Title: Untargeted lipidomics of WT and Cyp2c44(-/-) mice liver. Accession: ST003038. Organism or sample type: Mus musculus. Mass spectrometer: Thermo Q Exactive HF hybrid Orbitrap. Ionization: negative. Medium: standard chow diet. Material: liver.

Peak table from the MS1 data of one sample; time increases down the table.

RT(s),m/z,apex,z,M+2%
369,523.4362,3.0e5,-,-
369,489.2344,2.7e5,-,-
369,333.1557,2.7e5,-,-
369,627.4475,2.5e5,-,-
369,385.2964,2.5e5,-,-
369,203.0565,2.4e5,-,-
369,613.4678,2.2e5,-,-
369,397.2965,2.0e5,-,-
369,498.4252,1.9e5,-,-
369,399.1664,1.7e5,-,-
369,325.2398,1.7e5,-,-
370,481.4264,6.1e5,-,-
370,594.3781,5.8e5,-,-
372,632.3571,5.8e5,-,-
372,357.2654,4.1e5,-,-
372,622.3728,3.2e5,-,-
372,453.2880,3.1e5,-,-
372,325.2760,2.8e5,-,-
372,395.2807,2.5e5,-,-
372,732.4465,2.4e5,-,-
372,201.1134,1.8e5,-,-
372,269.2124,1.5e5,-,-
372,231.1240,1.5e5,-,-
372,888.5261,1.3e5,-,-
372,965.5261,1.1e5,-,-
373,664.4011,6.7e5,-,-
373,898.5479,1.5e5,-,-
373,1013.5101,1.3e5,-,-
374,763.4048,6.5e5,1,-
374,352.2865,2.6e5,-,-
374,370.2959,2.1e5,-,-
375,416.3177,1.1e6,-,-
375,890.5410,3.0e5,-,-
375,684.4111,2.2e5,-,-
375,852.5605,2.1e5,1,-
376,740.4377,5.6e5,-,-
376,383.3544,4.7e5,-,-
376,754.4529,4.5e5,-,-
376,670.3947,3.9e5,-,-
377,594.3407,3.8e5,-,-
